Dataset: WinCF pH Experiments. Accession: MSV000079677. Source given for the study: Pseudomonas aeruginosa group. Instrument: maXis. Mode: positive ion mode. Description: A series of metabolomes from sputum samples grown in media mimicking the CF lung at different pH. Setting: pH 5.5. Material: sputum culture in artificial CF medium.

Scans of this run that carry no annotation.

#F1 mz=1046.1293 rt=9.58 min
174.146/0.09
189.116/0.09
482.542/0.12
495.563/0.18
508.586/0.12
509.589/0.23
510.561/1.00
511.564/0.36
568.444/0.09
753.599/0.10

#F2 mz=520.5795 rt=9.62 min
137.130/0.12
175.149/0.11
264.271/0.12
312.322/0.12
400.818/0.14
464.511/0.11
480.514/0.13
482.529/0.22
518.533/0.16
520.582/1.00

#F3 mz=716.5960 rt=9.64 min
184.081/0.43
264.279/1.00
265.283/0.38
272.268/0.33
282.291/0.27
518.513/0.65
519.515/0.55
536.526/0.36
575.527/0.56
576.531/0.35

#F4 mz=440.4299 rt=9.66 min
95.090/0.12
132.108/1.00
133.110/0.23
134.124/0.12
174.159/0.12
255.178/0.10
268.305/0.15
276.847/0.10
399.230/0.10
438.521/0.56

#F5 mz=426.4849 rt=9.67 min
75.957/0.13
114.041/0.15
119.091/0.19
165.170/0.13
184.222/0.16
193.145/0.13
207.136/0.12
254.299/0.24
346.803/0.14
424.505/1.00

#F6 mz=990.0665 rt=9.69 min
369.391/0.11
494.568/0.18
495.568/0.10
508.582/0.13
509.586/0.11
510.560/1.00
511.423/0.10
511.565/0.42
536.577/0.12
538.581/0.14

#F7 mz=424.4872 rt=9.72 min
109.102/0.09
184.113/0.08
184.210/0.08
198.216/0.09
226.257/0.08
258.268/0.10
282.178/0.10
370.358/0.08
408.451/0.10
424.486/1.00

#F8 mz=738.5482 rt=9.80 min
120.965/0.07
164.005/0.17
184.073/1.00
185.077/0.18
510.570/0.08
599.502/0.08
600.518/0.07
695.477/0.08
696.463/0.07
738.552/0.68

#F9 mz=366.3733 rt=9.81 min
95.088/0.90
98.110/0.93
100.019/0.85
100.074/0.96
134.095/1.00
244.180/0.97
282.308/0.97
286.308/0.78
324.323/0.84
326.343/0.85

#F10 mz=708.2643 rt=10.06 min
184.073/0.87
185.075/0.19
186.077/0.14
296.334/0.10
667.239/1.00
668.240/0.47
669.235/0.64
669.330/0.11
670.236/0.22
708.267/0.15

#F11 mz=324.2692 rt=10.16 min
44.996/0.11
112.024/0.12
123.115/0.12
130.072/0.11
215.183/0.11
219.199/0.10
243.109/0.10
308.347/0.12
322.316/0.13
324.270/1.00

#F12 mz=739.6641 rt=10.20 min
95.104/0.15
132.127/0.27
164.040/1.00
184.109/0.44
510.664/0.18
511.658/0.23
597.606/0.21
601.639/0.46
696.600/0.19
739.660/0.33

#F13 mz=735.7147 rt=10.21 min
164.040/0.08
184.108/1.00
184.140/0.08
185.110/0.14
510.657/0.07
538.686/0.08
695.606/0.08
732.971/0.06
733.753/0.09
735.726/0.06

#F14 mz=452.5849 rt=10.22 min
107.107/0.90
166.126/1.00
169.181/0.96
177.186/0.91
187.028/0.90
311.336/0.85
362.393/0.87
395.445/1.00
405.317/0.90
407.313/1.00

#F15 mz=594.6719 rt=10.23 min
109.115/0.17
233.257/0.12
252.304/0.32
256.298/0.16
264.308/1.00
265.313/0.33
282.316/0.52
282.352/0.21
283.324/0.12
314.181/0.12

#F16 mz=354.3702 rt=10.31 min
112.110/0.25
144.146/0.13
237.114/0.12
268.307/0.10
284.289/0.13
285.070/0.09
296.294/0.09
336.353/0.12
336.392/0.16
354.368/1.00

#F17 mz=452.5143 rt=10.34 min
109.099/0.08
149.126/0.04
158.056/0.04
228.265/0.04
287.309/0.05
293.202/0.04
395.389/0.04
450.458/0.04
450.494/0.04
452.515/1.00

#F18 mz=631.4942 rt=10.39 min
124.085/0.14
240.241/0.16
252.273/0.14
264.272/0.17
282.275/0.13
319.222/0.20
613.715/0.13
629.375/0.16
629.482/0.36
631.490/1.00

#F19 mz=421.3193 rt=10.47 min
107.087/0.11
137.130/0.11
154.123/0.11
168.056/0.11
173.135/0.13
177.168/0.10
207.090/0.14
403.314/0.14
419.387/0.10
421.320/1.00

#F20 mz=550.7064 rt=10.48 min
226.287/0.10
234.262/0.05
254.319/0.27
256.297/0.08
264.306/0.14
282.354/0.16
449.653/0.05
532.619/0.06
534.630/0.07
550.706/1.00

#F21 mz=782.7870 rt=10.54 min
51.907/0.06
147.021/0.06
184.124/1.00
511.704/0.06
512.727/0.06
600.670/0.06
645.722/0.06
723.711/0.10
781.062/0.07
782.782/0.13

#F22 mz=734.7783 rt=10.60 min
125.030/0.11
164.056/0.17
184.125/1.00
185.131/0.20
186.124/0.13
217.162/0.11
393.404/0.11
413.441/0.11
592.725/0.18
734.770/0.17

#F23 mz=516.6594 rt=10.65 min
100.051/0.14
111.128/0.13
146.068/0.19
234.249/0.12
279.337/0.12
306.344/0.13
398.456/0.12
513.718/0.23
514.679/1.00
514.794/0.13

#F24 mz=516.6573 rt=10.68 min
166.156/0.14
177.213/0.11
231.150/0.11
262.319/0.12
427.390/0.11
445.359/0.11
507.364/0.11
513.710/0.37
514.677/1.00
516.661/0.26

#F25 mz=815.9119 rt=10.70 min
184.124/1.00
522.745/0.20
538.743/0.19
539.745/0.33
606.781/0.22
616.776/0.35
617.775/0.33
635.799/0.16
636.790/0.18
675.744/0.21

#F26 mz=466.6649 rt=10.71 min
95.112/0.18
111.151/0.22
149.172/0.17
165.112/0.18
252.002/0.18
315.269/0.20
385.810/0.19
462.992/0.18
463.081/0.28
466.662/1.00

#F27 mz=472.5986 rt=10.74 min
125.164/0.70
165.168/0.90
181.089/1.00
243.201/0.73
263.306/0.87
299.347/0.79
310.760/0.65
383.835/0.76
414.471/0.99
469.297/0.68

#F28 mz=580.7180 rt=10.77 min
162.144/0.21
254.319/0.77
255.321/0.28
282.352/1.00
283.353/0.32
284.340/0.25
520.649/0.44
521.663/0.25
578.680/0.29
578.740/0.29

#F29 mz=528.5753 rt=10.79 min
255.296/0.29
272.314/0.24
282.323/0.23
286.325/0.22
507.552/0.22
507.597/0.20
525.605/1.00
526.564/0.25
526.605/0.61
528.576/0.98

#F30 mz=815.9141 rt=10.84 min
184.123/1.00
185.126/0.07
522.736/0.09
522.752/0.10
538.743/0.10
604.767/0.08
616.776/0.36
634.804/0.23
797.906/0.08
812.852/0.07

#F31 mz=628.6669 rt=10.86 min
133.129/0.18
136.128/0.10
219.197/0.10
314.364/0.14
319.354/0.10
334.287/0.10
511.781/0.10
560.660/1.00
561.667/0.61
562.665/0.13

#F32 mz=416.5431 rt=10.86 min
122.113/0.71
144.150/1.00
163.199/0.66
165.166/0.84
171.165/0.89
215.195/0.66
219.280/0.82
371.330/0.77
373.386/0.76
387.407/0.66

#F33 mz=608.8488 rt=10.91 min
239.162/0.60
239.221/0.45
299.149/0.46
346.093/0.46
355.175/0.59
492.700/0.60
494.672/1.00
520.737/0.79
605.758/0.51
606.747/0.45

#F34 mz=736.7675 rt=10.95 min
164.057/0.28
184.129/1.00
551.503/0.27
607.573/0.45
608.586/0.16
608.648/0.14
663.656/0.44
664.663/0.20
666.679/0.18
695.684/0.17

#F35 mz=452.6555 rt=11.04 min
124.143/0.04
147.015/0.03
207.199/0.03
255.161/0.03
284.987/0.03
287.830/0.04
330.335/0.03
446.010/0.03
450.168/0.04
452.655/1.00

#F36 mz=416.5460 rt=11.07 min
125.118/0.78
165.157/0.78
175.164/0.93
183.990/1.00
240.038/0.92
301.870/0.78
315.312/0.99
318.969/0.89
371.343/0.81
414.751/0.96

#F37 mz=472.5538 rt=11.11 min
219.180/0.05
230.208/0.04
267.114/0.04
279.191/0.04
343.280/0.04
343.372/0.03
355.213/0.04
470.180/0.04
470.445/0.19
472.556/1.00

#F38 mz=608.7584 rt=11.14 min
62.014/0.40
245.168/0.41
250.287/0.56
264.307/1.00
268.337/0.51
284.343/0.91
285.339/0.45
320.385/0.40
520.656/0.50
521.665/0.54

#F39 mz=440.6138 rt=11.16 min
62.086/0.80
132.135/0.82
156.187/1.00
159.135/0.76
185.030/0.90
202.194/0.79
231.982/0.86
241.100/0.73
275.315/0.83
393.453/0.79

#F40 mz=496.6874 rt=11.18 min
111.151/0.03
151.156/0.03
326.127/0.02
478.668/0.10
479.663/0.03
480.650/0.02
492.509/0.02
493.696/0.02
494.672/0.70
496.688/1.00

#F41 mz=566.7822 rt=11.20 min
134.135/0.40
149.063/0.36
185.777/0.39
247.313/0.38
282.353/0.45
510.698/0.81
520.724/0.77
564.535/0.38
564.762/0.38
566.788/1.00

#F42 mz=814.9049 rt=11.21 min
184.123/1.00
216.977/0.19
398.471/0.15
466.667/0.16
538.748/0.20
616.775/0.39
634.795/0.42
635.793/0.26
751.717/0.15
812.851/0.16

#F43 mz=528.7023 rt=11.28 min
144.177/0.14
166.150/0.16
207.184/0.14
343.328/0.14
507.706/0.14
508.706/0.16
525.745/1.00
526.685/0.59
526.742/0.51
528.702/0.87

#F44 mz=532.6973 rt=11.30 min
97.126/0.13
128.142/0.12
167.096/0.13
280.340/0.14
295.352/0.14
398.279/0.18
521.739/0.13
529.707/0.23
530.694/0.14
532.700/1.00

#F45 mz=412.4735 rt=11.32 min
158.196/0.11
159.196/0.10
172.216/0.11
173.174/0.12
186.185/0.10
213.187/0.11
222.222/0.11
239.303/0.12
293.250/0.11
412.474/1.00

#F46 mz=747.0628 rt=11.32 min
184.123/0.37
466.669/1.00
467.673/0.19
482.667/0.18
509.731/0.18
538.738/0.17
605.721/0.19
620.713/0.18
745.039/0.40
747.062/0.49

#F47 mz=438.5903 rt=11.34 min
79.887/0.65
98.100/0.68
137.138/0.74
166.020/0.75
186.235/0.98
200.254/1.00
249.217/0.70
303.244/0.71
305.189/0.79
436.098/0.68

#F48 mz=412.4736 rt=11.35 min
95.114/0.13
126.157/0.14
134.145/0.16
158.198/0.65
165.184/0.18
179.110/0.16
179.845/0.14
186.238/0.13
408.704/0.13
412.471/1.00

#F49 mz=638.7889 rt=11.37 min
64.916/0.71
132.145/0.98
187.181/0.71
214.244/0.86
282.352/0.88
284.349/0.89
522.711/0.72
602.754/1.00
619.814/0.79
635.760/0.72

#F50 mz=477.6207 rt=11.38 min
121.135/0.60
173.115/0.81
210.189/0.61
266.255/0.71
292.354/0.68
313.362/0.75
361.445/0.62
371.439/0.75
454.500/0.67
473.389/1.00

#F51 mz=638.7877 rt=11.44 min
112.106/0.66
121.135/0.65
135.990/0.63
164.193/0.64
263.326/1.00
361.377/0.61
482.663/0.84
510.694/0.91
636.717/0.77
636.911/0.78

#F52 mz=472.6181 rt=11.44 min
116.101/0.31
123.149/0.21
124.115/0.23
168.155/0.19
230.219/0.23
289.201/0.23
381.266/0.20
469.673/1.00
470.504/0.20
470.680/0.20

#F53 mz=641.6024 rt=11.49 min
166.122/0.15
252.306/0.18
264.305/1.00
282.316/0.31
283.305/0.36
284.304/0.13
356.410/0.16
520.653/0.13
574.601/0.18
641.605/1.00

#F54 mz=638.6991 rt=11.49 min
109.113/0.16
252.301/0.48
264.306/1.00
265.311/0.21
282.320/0.37
337.320/0.18
339.344/0.21
409.447/0.12
619.750/0.13
635.683/0.12

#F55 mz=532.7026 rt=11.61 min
111.148/0.12
121.141/0.15
124.124/0.20
175.196/0.13
280.345/0.11
306.291/0.16
329.386/0.13
529.710/0.19
530.706/0.29
532.704/1.00

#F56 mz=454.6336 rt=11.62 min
122.960/0.16
183.829/0.16
219.244/0.16
225.983/0.25
234.098/0.16
264.718/0.15
282.273/0.15
377.154/0.21
439.332/0.20
452.651/1.00

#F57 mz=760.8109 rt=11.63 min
140.113/0.06
184.127/1.00
466.672/0.18
482.671/0.16
511.713/0.07
515.658/0.05
522.754/0.07
565.688/0.06
573.674/0.06
760.805/0.08

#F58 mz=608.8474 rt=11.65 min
241.772/0.24
257.240/0.23
307.349/0.34
337.370/0.37
482.673/0.27
492.716/0.24
494.711/0.25
520.736/1.00
548.725/0.25
608.845/0.46

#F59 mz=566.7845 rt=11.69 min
197.208/0.25
217.002/0.25
465.668/0.35
496.693/0.26
506.708/0.41
510.710/0.51
520.726/0.66
564.762/0.52
564.812/0.30
566.785/1.00

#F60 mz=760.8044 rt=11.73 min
147.021/0.08
174.197/0.11
184.126/1.00
185.130/0.12
186.130/0.12
209.158/0.09
466.666/0.20
482.670/0.11
482.770/0.08
510.717/0.12

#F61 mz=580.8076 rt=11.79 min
169.211/0.33
179.197/0.30
247.722/0.36
466.667/0.31
492.696/0.87
510.711/0.36
520.737/1.00
522.750/0.80
578.826/0.37
580.815/0.32

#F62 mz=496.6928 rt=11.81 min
111.148/0.04
240.276/0.03
339.805/0.03
464.653/0.04
478.676/0.09
479.680/0.06
493.698/0.04
494.710/0.21
494.765/0.03
496.692/1.00

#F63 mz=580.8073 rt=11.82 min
125.119/0.34
133.126/0.39
251.265/0.36
281.858/0.37
492.695/1.00
510.711/0.39
520.743/0.78
521.747/0.62
522.757/0.70
578.831/0.72

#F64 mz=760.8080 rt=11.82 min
124.119/0.11
184.126/1.00
185.132/0.09
466.672/0.15
467.670/0.08
480.694/0.08
482.674/0.11
522.751/0.16
756.668/0.07
760.810/0.08

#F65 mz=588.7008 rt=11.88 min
125.119/0.10
205.066/0.10
461.447/0.10
488.433/0.11
544.598/0.10
568.726/0.11
585.696/0.10
585.785/0.12
586.706/0.17
588.703/1.00

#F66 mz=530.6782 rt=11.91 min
93.099/0.13
107.079/0.12
133.121/0.22
151.141/0.22
305.816/0.12
333.328/0.11
432.061/0.13
527.211/0.13
528.701/1.00
530.678/0.27

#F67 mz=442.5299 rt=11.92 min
95.113/0.10
109.132/0.10
118.117/0.09
138.104/0.11
158.197/0.12
387.462/0.09
435.236/0.09
440.520/0.09
440.662/0.09
442.530/1.00

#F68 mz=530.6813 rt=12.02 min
138.140/0.11
151.142/0.12
166.147/0.11
209.181/0.11
210.180/0.13
447.295/0.12
486.565/0.12
527.751/0.11
528.703/1.00
530.682/0.57

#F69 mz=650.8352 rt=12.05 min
104.136/0.56
143.125/0.58
371.288/0.57
380.431/0.56
404.381/0.65
467.674/0.64
520.745/0.56
563.754/0.58
647.816/0.67
650.840/1.00

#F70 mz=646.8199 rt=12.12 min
65.888/0.55
123.989/0.65
128.010/0.59
133.149/0.64
139.127/1.00
280.341/0.78
322.320/0.57
589.715/0.97
643.893/0.63
646.824/0.98

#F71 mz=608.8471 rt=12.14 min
97.132/0.57
114.080/0.52
141.187/0.64
180.134/0.52
508.692/0.94
509.694/0.67
520.731/1.00
590.803/0.69
606.871/0.56
608.844/0.55

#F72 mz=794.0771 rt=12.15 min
132.138/0.07
184.127/0.08
484.694/0.07
508.691/1.00
509.698/0.31
509.790/0.08
510.710/0.12
510.781/0.07
522.742/0.17
704.695/0.07

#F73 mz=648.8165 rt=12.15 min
70.945/0.37
101.102/0.45
111.124/0.62
140.122/0.48
143.124/0.35
162.797/0.43
522.745/0.82
645.844/0.46
646.738/0.38
646.809/1.00

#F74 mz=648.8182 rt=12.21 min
109.132/0.28
138.140/0.30
143.121/0.42
163.195/0.51
191.222/0.31
209.193/0.33
337.295/0.32
616.824/0.34
630.801/0.52
646.818/1.00

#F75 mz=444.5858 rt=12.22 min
113.131/0.85
118.120/0.93
151.115/0.85
167.143/0.73
176.115/1.00
235.235/0.77
279.167/0.72
339.687/0.85
387.453/0.86
410.193/0.76

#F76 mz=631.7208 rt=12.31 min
122.090/0.06
123.108/0.08
124.045/0.08
124.105/1.00
125.103/0.19
125.151/0.09
126.123/0.07
210.220/0.06
264.307/0.11
509.546/0.07

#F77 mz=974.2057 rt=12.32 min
216.954/0.12
312.365/0.18
368.401/0.13
466.568/0.87
468.568/0.11
469.511/0.12
508.619/1.00
522.678/0.30
523.674/0.23
905.872/0.11

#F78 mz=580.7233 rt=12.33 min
254.321/0.66
256.294/0.12
282.354/1.00
284.336/0.12
296.370/0.10
311.340/0.09
520.594/0.09
520.656/0.13
521.661/0.18
538.669/0.10

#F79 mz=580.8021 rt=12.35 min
88.985/0.29
335.229/0.30
492.689/1.00
493.690/0.32
510.710/0.32
520.726/0.68
521.725/0.32
522.746/0.30
578.786/0.51
580.811/0.58

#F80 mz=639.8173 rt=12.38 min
165.211/0.17
482.660/0.19
508.687/1.00
509.681/0.36
510.697/0.44
520.724/0.27
582.775/0.21
603.701/0.20
636.906/0.17
637.720/0.26

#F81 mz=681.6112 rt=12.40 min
174.153/0.10
176.142/0.10
327.167/0.13
381.246/0.40
382.249/0.13
401.339/0.11
417.457/0.12
519.713/0.11
530.634/0.10
681.613/1.00

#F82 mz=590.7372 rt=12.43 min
44.985/0.16
125.133/0.17
281.257/0.17
305.056/0.16
307.283/0.15
378.330/0.21
572.752/0.17
588.698/0.27
588.797/0.16
590.739/1.00

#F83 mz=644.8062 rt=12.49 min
137.150/0.79
189.220/0.49
322.379/0.48
347.288/0.46
385.360/0.40
495.732/0.43
530.696/0.48
630.823/0.42
642.892/0.44
644.809/1.00

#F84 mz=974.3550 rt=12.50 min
118.125/0.16
466.652/1.00
467.650/0.48
468.660/0.15
494.726/0.13
495.725/0.13
508.709/0.98
509.712/0.55
510.726/0.71
511.730/0.25

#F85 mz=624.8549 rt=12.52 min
265.909/0.47
492.704/0.62
508.703/0.64
520.740/1.00
521.749/0.58
522.750/0.48
538.757/0.68
621.765/0.54
622.220/0.52
624.857/0.50

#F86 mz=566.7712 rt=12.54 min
345.277/0.43
464.662/0.86
478.659/0.43
492.688/0.58
510.706/0.87
511.711/0.47
520.732/0.83
521.728/0.68
548.726/0.53
564.768/1.00

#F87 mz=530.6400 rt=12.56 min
99.102/0.12
166.155/0.19
181.208/0.10
187.133/0.11
273.267/0.11
438.500/0.11
528.437/0.13
528.660/0.60
528.716/0.13
530.641/1.00

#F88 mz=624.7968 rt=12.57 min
121.129/0.09
133.110/0.08
236.280/0.12
264.323/1.00
265.330/0.22
282.341/0.27
492.657/0.11
520.695/0.08
523.716/0.07
606.812/0.11

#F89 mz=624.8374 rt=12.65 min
123.154/0.76
508.687/0.60
510.707/1.00
520.724/0.88
521.727/0.56
522.744/0.65
587.769/0.44
622.202/0.81
622.735/0.53
624.841/0.87

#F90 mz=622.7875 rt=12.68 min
121.135/0.54
135.937/0.35
264.034/0.38
508.677/0.40
520.722/0.38
586.743/0.44
604.776/0.46
619.767/1.00
620.691/0.44
620.780/0.58

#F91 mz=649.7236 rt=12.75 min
247.272/0.09
252.301/0.16
264.305/1.00
265.307/0.19
282.319/0.27
282.347/0.09
520.645/0.10
631.698/0.10
646.714/0.10
647.719/0.11

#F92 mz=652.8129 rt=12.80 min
113.126/0.64
135.047/0.67
263.330/0.93
364.748/0.82
412.260/0.67
481.673/0.81
482.665/0.94
520.727/0.95
538.754/0.74
616.769/1.00

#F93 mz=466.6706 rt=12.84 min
105.104/0.07
134.022/0.07
163.122/0.07
224.130/0.08
275.205/0.06
287.257/0.07
292.317/0.06
293.300/0.09
317.275/0.08
466.671/1.00

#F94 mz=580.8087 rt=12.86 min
108.856/0.26
196.816/0.28
311.382/0.34
454.664/0.28
482.669/0.27
492.697/1.00
492.749/0.35
520.737/0.67
578.762/0.41
578.797/0.33

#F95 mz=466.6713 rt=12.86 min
114.127/0.08
139.161/0.07
140.124/0.10
225.194/0.08
250.222/0.12
330.238/0.07
389.452/0.08
419.906/0.09
455.665/0.08
466.671/1.00

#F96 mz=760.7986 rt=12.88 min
184.124/1.00
185.129/0.07
480.681/0.06
482.664/0.12
483.675/0.07
494.702/0.17
495.716/0.10
510.713/0.06
522.752/0.08
538.754/0.08

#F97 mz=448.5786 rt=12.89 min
132.138/0.64
147.111/0.66
152.162/0.71
207.198/0.65
241.187/0.62
265.178/0.58
277.149/0.60
280.346/1.00
307.246/0.57
445.419/0.61

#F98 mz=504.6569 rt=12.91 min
109.133/0.06
125.121/0.06
147.101/0.05
153.159/0.05
163.039/0.05
176.125/0.05
220.193/0.05
470.372/0.05
496.426/0.05
504.657/1.00

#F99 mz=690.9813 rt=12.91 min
321.268/0.15
482.663/0.30
492.712/0.15
494.704/0.39
495.724/0.14
511.743/0.15
538.751/0.16
688.795/0.15
688.966/0.31
690.982/1.00

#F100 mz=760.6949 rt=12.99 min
110.084/0.05
136.139/0.04
146.016/0.04
184.099/1.00
185.103/0.10
440.281/0.04
522.671/0.06
523.662/0.06
757.663/0.04
760.686/0.04

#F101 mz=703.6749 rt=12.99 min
137.073/0.10
137.105/0.09
184.098/1.00
321.219/0.10
335.312/0.09
340.340/0.09
350.310/0.09
361.241/0.09
522.694/0.09
701.718/0.10

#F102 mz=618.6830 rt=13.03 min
164.132/0.16
165.070/0.19
245.178/0.14
264.304/1.00
268.304/0.16
282.315/0.37
282.354/0.15
575.393/0.14
615.688/0.14
618.684/0.50

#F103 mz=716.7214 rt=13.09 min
95.112/0.10
184.126/0.12
313.368/0.11
393.364/0.12
494.704/0.13
495.709/0.12
575.661/1.00
575.723/0.12
576.664/0.37
577.681/0.27

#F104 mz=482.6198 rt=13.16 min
129.160/0.73
135.024/0.84
151.002/0.75
210.061/0.73
212.051/1.00
215.028/0.92
242.174/0.84
256.308/0.79
303.077/0.81
467.808/0.84

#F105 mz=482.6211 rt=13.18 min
176.134/0.33
182.056/0.38
186.949/0.33
218.961/0.36
230.286/0.41
254.951/0.47
258.325/1.00
393.687/0.47
395.409/0.37
456.895/0.33

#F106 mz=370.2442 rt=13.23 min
124.086/1.00
125.085/0.09
148.085/0.13
189.114/0.11
213.114/0.10
230.140/0.10
268.259/0.09
272.174/0.13
285.168/0.10
324.354/0.09

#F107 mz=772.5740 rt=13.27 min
184.071/1.00
248.165/0.11
492.769/0.10
494.554/0.12
494.599/0.12
629.554/0.12
630.537/0.15
757.589/0.10
770.579/0.21
772.583/0.10

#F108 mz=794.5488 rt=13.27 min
109.100/0.11
162.955/0.10
184.072/1.00
185.075/0.31
186.078/0.13
353.026/0.13
526.383/0.10
653.553/0.11
725.548/0.21
791.632/0.11

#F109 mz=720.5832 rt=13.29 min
184.072/1.00
185.076/0.15
186.078/0.11
448.814/0.06
454.292/0.08
482.926/0.07
575.499/0.10
576.505/0.11
577.518/0.10
579.534/0.11

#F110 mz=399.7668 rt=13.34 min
184.074/0.64
256.003/0.37
331.212/0.33
338.210/0.26
339.217/1.00
340.227/0.44
357.228/0.44
370.240/0.31
371.266/0.28
379.244/0.29

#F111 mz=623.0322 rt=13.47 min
138.051/0.34
204.032/0.44
395.958/0.39
449.682/0.31
468.898/0.42
477.993/0.51
492.854/0.49
540.006/0.99
560.397/0.40
623.038/1.00
